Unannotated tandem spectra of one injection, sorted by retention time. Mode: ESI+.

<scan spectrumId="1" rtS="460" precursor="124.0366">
<mass>84.0345 101.9461 124.0361</mass>
<height>29 27 100</height>
</scan>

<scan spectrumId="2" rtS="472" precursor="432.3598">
<mass>81.0700 93.0711 109.1007 111.0414 135.0796 135.1163 147.0810 149.0601 151.0756 152.0810 164.0831 165.0563 165.0887 173.0944 176.0809 189.0910 190.0943 191.0614 191.1066 192.1106 295.3040 414.3536 415.3634 432.3600</mass>
<height>4 3 3 3 7 4 4 5 22 19 32 4 6 4 6 15 4 4 100 11 5 5 4 28</height>
</scan>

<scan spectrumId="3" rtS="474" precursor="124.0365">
<mass>107.0615</mass>
<height>100</height>
</scan>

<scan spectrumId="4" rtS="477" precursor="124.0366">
<mass>123.0915 124.0386 124.0867</mass>
<height>8 15 100</height>
</scan>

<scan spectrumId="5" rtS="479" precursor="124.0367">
<mass>83.0634 124.0329</mass>
<height>50 100</height>
</scan>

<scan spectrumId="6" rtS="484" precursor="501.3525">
<mass>123.0425 126.0269 137.0592 137.0947 143.0305 161.0791 161.9337 163.0716 177.0914 178.1703 183.0619 193.0845 194.1605 197.1158 201.1212 211.0825 238.1182 295.1129 307.2987 317.1255 325.0709 352.1856 357.2732 375.1916 375.2857 375.3752 376.2922 387.1567 401.1984 428.3235 432.2757 464.2791 499.2304 499.2707 499.3443 501.3526</mass>
<height>5 3 5 3 3 3 4 4 2 3 3 4 2 3 5 4 3 3 3 4 3 3 8 3 67 3 7 2 3 4 3 4 3 5 3 100</height>
</scan>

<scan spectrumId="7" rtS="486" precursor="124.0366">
<mass>123.0937 124.0154 124.0364 124.0865</mass>
<height>8 3 24 100</height>
</scan>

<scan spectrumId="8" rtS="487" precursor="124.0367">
<mass>97.0106 124.0394</mass>
<height>100 100</height>
</scan>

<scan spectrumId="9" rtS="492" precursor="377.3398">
<mass>111.0437 121.0719 175.1448 237.1110 251.0944 252.1920 305.1292 311.2619 329.1414 339.2695 377.3423</mass>
<height>17 8 10 11 12 13 9 6 9 6 100</height>
</scan>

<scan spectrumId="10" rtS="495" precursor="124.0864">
<mass>82.0645 124.0868</mass>
<height>5 100</height>
</scan>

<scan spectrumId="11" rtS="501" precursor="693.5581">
<mass>83.0851 95.0847 109.1021 117.0905 161.1316 266.2862 284.2969 299.2556 308.2895 322.3141 326.3102 327.3114 357.2806 414.3014 415.3258 534.5244 535.5181 552.5352 553.5399 554.5272 554.5590</mass>
<height>4 9 4 3 4 6 3 13 7 4 9 3 8 10 5 14 7 100 39 4 3</height>
</scan>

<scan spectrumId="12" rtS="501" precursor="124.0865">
<mass>83.0610 124.0868</mass>
<height>4 100</height>
</scan>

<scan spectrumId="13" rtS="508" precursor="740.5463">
<mass>83.0866 109.0999 186.1260 251.2400 257.2441 282.2853 299.2582 303.1831 313.2733 314.2762 437.4512 440.2735 454.2936 455.3000 456.2874</mass>
<height>5 4 5 3 5 8 7 5 100 25 3 3 26 6 4</height>
</scan>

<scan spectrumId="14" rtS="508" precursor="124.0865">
<mass>123.0912 124.0355 124.0563 124.0873 124.1496</mass>
<height>14 12 7 100 3</height>
</scan>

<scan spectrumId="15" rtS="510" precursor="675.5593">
<mass>131.0725 133.0992 151.1407 189.1590 193.1211 199.1687 205.1254 207.1351 221.1537 229.1575 239.1137 247.1682 247.2393 261.1787 264.2651 265.2520 283.2643 284.2678 299.2667 300.2595 311.2699 312.2833 321.2538 339.2681 357.2801 358.2820 359.2857 375.2969 672.5435 673.1049 673.4219</mass>
<height>4 4 3 4 4 4 4 4 3 6 4 5 5 4 3 19 36 7 9 4 5 3 7 8 100 32 7 6 5 3 5</height>
</scan>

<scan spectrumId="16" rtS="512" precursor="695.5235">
<mass>109.0961 115.0608 139.0782 140.0681 141.1320 142.0218 170.1577 172.0952 178.0948 185.1396 203.1441 234.1052 266.2864 284.2903 308.2862 321.2401 322.2447 326.3046 327.3108 358.2969 359.2333 414.3013 420.3149 552.5372 553.5379 554.5283 608.7834 633.4939 637.3820 692.1615 695.5244</mass>
<height>3 4 3 2 3 2 3 2 3 3 3 3 2 3 2 38 7 13 7 3 3 11 3 79 30 5 2 2 3 3 100</height>
</scan>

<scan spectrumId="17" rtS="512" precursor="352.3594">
<mass>86.0950 109.1002 149.0932 156.1465 165.0643 209.0822 215.1829 259.1065 288.2010 293.1684 352.3593</mass>
<height>15 20 11 9 8 9 11 10 7 9 100</height>
</scan>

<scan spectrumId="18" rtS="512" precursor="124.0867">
<mass>83.0621 124.0870</mass>
<height>3 100</height>
</scan>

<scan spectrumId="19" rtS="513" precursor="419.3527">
<mass>125.0588 141.0533 153.0543 154.0575 419.3532</mass>
<height>9 4 100 8 84</height>
</scan>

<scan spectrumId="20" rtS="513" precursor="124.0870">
<mass>107.0622 124.0871</mass>
<height>4 100</height>
</scan>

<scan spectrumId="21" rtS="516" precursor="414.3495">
<mass>81.0672 95.0855 111.1193 123.0787 125.0585 131.0906 133.0955 149.1341 150.9930 151.0736 163.0691 163.1173 165.0916 179.1083 184.8866 191.1084 198.1338 205.1218 205.1814 209.0722 213.1676 219.1353 267.0998 277.2127 300.2793 325.2393 343.0961 344.2787 369.2232 371.2866 383.0541 383.0943 385.2991 410.2911 411.1626 414.3485</mass>
<height>2 4 3 3 2 2 2 2 2 20 3 2 3 2 2 10 2 6 2 2 2 3 2 2 2 2 2 3 2 2 2 2 2 2 2 100</height>
</scan>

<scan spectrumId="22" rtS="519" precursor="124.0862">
<mass>83.0528 124.0876</mass>
<height>3 100</height>
</scan>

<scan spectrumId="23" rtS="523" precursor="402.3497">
<mass>83.0873 108.0544 121.0613 123.0428 136.0532 137.0601 138.0668 149.0968 150.0681 163.0752 177.0910 178.0888 191.1048 201.0402 205.1208 211.0958 255.1234 402.3483</mass>
<height>1 1 1 1 3 8 5 1 1 1 13 1 2 1 1 1 1 100</height>
</scan>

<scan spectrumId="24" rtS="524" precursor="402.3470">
<mass>91.0542 109.0690 111.0450 121.0616 136.0500 137.0586 138.0672 149.0597 149.0998 150.0646 151.0771 163.0719 177.0895 178.0924 179.0994 191.1088 211.1012 233.1929 359.2896 402.3484</mass>
<height>1 1 1 1 2 8 5 1 1 1 1 2 11 1 1 1 1 1 1 100</height>
</scan>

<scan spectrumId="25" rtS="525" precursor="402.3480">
<mass>79.0534 81.0667 83.0867 109.0656 110.0733 121.1016 123.0420 123.0784 124.0510 126.0738 131.0768 136.0524 137.0590 138.0664 149.0565 149.0946 150.0668 159.0807 162.0664 163.0726 177.0901 178.0936 179.0611 191.1029 198.0849 206.1288 220.1353 221.1350 248.1785 329.2484 345.2673 347.2679 373.2683 387.3557 400.6551 402.3474</mass>
<height>1 2 1 1 1 1 1 1 1 1 1 4 13 4 1 1 2 1 1 1 16 3 1 1 1 1 1 1 1 1 1 1 1 1 1 100</height>
</scan>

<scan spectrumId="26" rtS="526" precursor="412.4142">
<mass>101.0754 111.1167 133.1014 137.1286 153.0961 161.1316 167.0682 171.1182 184.1320 217.1245 221.1638 226.1396 260.2416 279.1603 310.1487 314.2968 340.2195 394.4060 395.3755 395.4194 410.3824 412.4192</mass>
<height>9 10 9 9 14 8 8 8 11 11 11 9 10 9 7 14 13 8 16 9 13 100</height>
</scan>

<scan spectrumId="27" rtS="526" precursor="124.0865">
<mass>123.0421 123.0852 123.9628 124.0364 124.0874</mass>
<height>5 12 6 33 100</height>
</scan>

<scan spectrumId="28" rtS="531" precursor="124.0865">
<mass>84.0574 124.0859</mass>
<height>5 100</height>
</scan>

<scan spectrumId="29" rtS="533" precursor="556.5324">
<mass>252.2702 253.2674 270.2785 271.2814 286.2747 288.2873 520.5153 521.5076 538.5200 539.5273 540.5228 556.5280</mass>
<height>13 4 26 6 7 7 16 4 100 28 4 40</height>
</scan>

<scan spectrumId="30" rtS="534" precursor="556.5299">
<mass>83.0855 97.0627 163.1511 240.2665 252.2669 268.2612 270.2806 271.2833 288.2900 496.4574 520.5135 521.5126 538.5208 539.5263 540.5236 556.5336</mass>
<height>4 4 4 4 6 9 27 4 5 3 15 6 100 39 8 85</height>
</scan>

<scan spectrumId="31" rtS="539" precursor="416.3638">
<mass>108.0559 122.0717 123.0795 135.0795 150.0667 151.0748 152.0782 163.0742 164.0849 191.1063 192.1059 416.3647</mass>
<height>3 4 10 4 17 100 14 4 4 16 3 70</height>
</scan>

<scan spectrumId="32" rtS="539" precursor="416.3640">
<mass>95.0847 122.0718 123.0795 150.0666 151.0751 152.0823 176.0824 177.0896 191.1054 205.1196 416.3647</mass>
<height>4 6 7 15 100 9 3 4 13 4 73</height>
</scan>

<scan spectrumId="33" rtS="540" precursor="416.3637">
<mass>122.0722 123.0806 150.0659 151.0747 152.0797 177.0907 191.1064 205.1214 416.3643</mass>
<height>2 2 6 46 5 6 15 4 100</height>
</scan>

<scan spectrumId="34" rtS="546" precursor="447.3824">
<mass>83.0828 91.0563 109.0631 123.0869 135.0793 136.0832 137.0964 150.1060 151.0764 153.1378 163.0793 163.1111 164.1162 165.0919 166.0902 167.0549 167.0710 174.1028 175.1102 181.0822 193.0851 193.1227 205.1168 261.0963 269.1751 284.2005 291.2625 299.0568 305.2260 389.2179 429.2934 429.3727 430.3759 445.2486 445.3594 447.3848</mass>
<height>4 9 4 5 9 12 8 5 8 4 12 7 4 85 13 5 4 4 4 5 6 4 11 4 4 4 4 6 4 4 6 100 23 8 8 53</height>
</scan>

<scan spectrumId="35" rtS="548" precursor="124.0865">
<mass>83.0592 124.0868</mass>
<height>3 100</height>
</scan>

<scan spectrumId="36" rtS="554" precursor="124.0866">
<mass>83.0613 124.0861</mass>
<height>2 100</height>
</scan>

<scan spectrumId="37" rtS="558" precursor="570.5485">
<mass>97.0988 109.1021 165.0879 266.2922 268.2544 284.2950 285.3032 286.2720 302.3098 534.5240 535.5292 552.5321 553.5387 570.5503</mass>
<height>4 3 3 6 3 18 4 5 3 24 5 100 32 70</height>
</scan>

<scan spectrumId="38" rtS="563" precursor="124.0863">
<mass>123.0925 123.9649 124.0333 124.0864</mass>
<height>20 6 5 100</height>
</scan>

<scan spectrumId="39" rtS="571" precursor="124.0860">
<mass>106.0662 124.0870</mass>
<height>8 100</height>
</scan>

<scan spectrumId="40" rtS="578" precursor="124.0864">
<mass>123.0885 123.1154 123.9636 124.0406 124.0869</mass>
<height>18 3 5 24 100</height>
</scan>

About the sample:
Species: Homo sapiens
Acquired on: maXis
Material: feces
Clinical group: healthy
Extract: methanol-water (1:1)
Method: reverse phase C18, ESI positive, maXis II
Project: twin study
Repository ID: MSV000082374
